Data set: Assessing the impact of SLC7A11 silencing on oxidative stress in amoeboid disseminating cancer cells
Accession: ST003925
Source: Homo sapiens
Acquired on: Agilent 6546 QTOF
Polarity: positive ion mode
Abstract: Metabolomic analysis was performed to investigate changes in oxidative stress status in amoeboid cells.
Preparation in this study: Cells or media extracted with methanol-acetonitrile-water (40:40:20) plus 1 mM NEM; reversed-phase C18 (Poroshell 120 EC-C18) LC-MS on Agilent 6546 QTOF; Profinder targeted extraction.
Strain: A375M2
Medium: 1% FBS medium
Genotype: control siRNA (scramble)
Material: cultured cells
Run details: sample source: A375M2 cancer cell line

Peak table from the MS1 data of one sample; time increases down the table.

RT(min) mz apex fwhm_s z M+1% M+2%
2.84 150.919 4.8e3 11 - - -
2.86 267.915 1.8e4 11 - - -
2.86 209.925 1.7e4 11 - - -
2.86 111.957 1.4e4 11 - - -
2.86 111.009 1.3e4 12 - - -
2.86 286.914 1.2e4 12 - - -
2.86 101.953 1.0e4 12 - - -
2.86 309.891 7.5e3 9 - - -
2.86 119.964 5.7e3 11 - - -
2.86 122.466 5.2e3 10 - - -
2.86 190.931 5.1e3 11 - - -
2.86 145.446 4.7e3 8 - - -
2.87 268.912 2.1e4 11 - - -
2.87 108.962 1.3e4 12 - - -
2.87 183.963 1.3e4 11 - - -
2.87 307.941 1.2e4 11 - - -
2.87 112.006 1.2e4 12 - - -
2.87 200.919 1.1e4 10 - - -
2.87 220.909 1.0e4 12 - - -
2.87 244.945 9.5e3 13 1 24 -
2.87 144.946 8.9e3 11 - - -
2.87 334.889 7.8e3 10 - - -
2.87 138.972 7.7e3 10 - - -
2.87 131.472 6.1e3 11 - - -
2.87 145.945 6.0e3 10 - - -
2.87 201.919 4.7e3 6 - - -
2.89 184.959 1.7e4 12 1 19 -
2.89 334.901 6.0e3 12 - - -
2.89 318.885 4.6e3 10 - - -
2.91 288.908 1.2e4 13 - - -
2.91 218.929 5.9e3 6 - - -
2.92 406.947 2.4e4 4 - - -
2.92 310.891 1.3e4 5 - - -
2.92 242.916 1.2e4 3 - - -
2.92 332.873 1.2e4 6 1 24 28
2.92 126.127 9.9e3 6 - - -
2.92 224.905 7.4e3 6 - - -
2.92 356.906 5.6e3 4 - - -
2.92 127.123 5.0e3 7 - - -
2.92 446.853 4.9e3 4 - - -
2.92 378.877 4.8e3 5 - - -
2.92 310.879 4.7e3 12 - - -
2.94 272.943 2.2e4 5 1 16 -
2.94 400.860 1.1e4 7 - - -
2.94 468.848 1.1e4 6 - - -
2.94 204.956 6.8e3 5 - - -
2.94 536.835 5.4e3 5 - - -
2.94 468.861 5.4e3 5 - - -
2.96 408.918 1.2e4 5 - - -
2.96 816.840 1.0e4 4 - - -
2.96 680.867 9.5e3 4 - - -
2.96 672.811 9.2e3 5 - - -
2.96 340.931 9.1e3 5 - - -
2.96 740.798 8.1e3 6 - - -
2.96 884.827 7.8e3 5 - - -
2.96 748.853 7.8e3 5 - - -
2.96 604.823 7.6e3 4 - - -
2.96 232.907 7.4e3 4 - - -
2.96 368.882 7.3e3 4 - - -
2.96 300.894 6.6e3 8 - - -
2.96 288.919 6.1e3 5 - - -
2.96 544.892 6.0e3 6 - - -
2.96 776.804 5.5e3 4 - - -
2.96 640.828 5.3e3 4 - - -
2.96 708.816 5.0e3 5 - - -
2.97 422.854 2.3e4 4 - - -
2.97 242.924 2.3e4 5 - - -
2.97 626.816 2.0e4 4 - - -
2.97 694.803 1.9e4 4 - - -
2.97 762.790 1.9e4 4 1 10 -
2.97 558.828 1.9e4 4 - - -
2.97 906.821 1.8e4 4 1 22 -
2.97 830.777 1.8e4 4 - - -
2.97 974.808 1.6e4 4 - - -
2.97 898.764 1.3e4 4 - - -
2.97 966.752 1.0e4 4 - - -
2.97 332.885 9.9e3 5 - - -
2.97 808.784 8.8e3 4 - - -
2.97 1042.795 8.6e3 4 - - -
2.97 1034.737 8.2e3 4 - - -
2.97 876.770 7.8e3 4 - - -
2.97 1102.724 6.8e3 4 - - -
2.97 612.879 6.8e3 5 - - -
2.97 294.938 6.4e3 4 - - -
2.97 162.950 6.1e3 5 - - -
2.97 786.822 5.9e3 4 - - -
2.97 944.756 5.8e3 4 - - -
2.97 854.806 5.5e3 4 - - -
2.97 1012.735 5.4e3 4 - - -
2.97 514.871 5.0e3 5 - - -
2.97 846.748 4.8e3 5 - - -
2.97 106.950 4.8e3 4 - - -
2.97 650.847 4.5e3 4 - - -
2.99 718.834 6.7e3 5 - - -
2.99 582.857 5.0e3 4 - - -
3.01 866.784 1.0e4 5 - - -
3.02 288.859 2.1e4 5 - - -
3.02 328.852 2.0e4 4 - - -
3.02 180.903 8.0e3 5 - - -
3.04 306.870 1.5e4 4 - - -
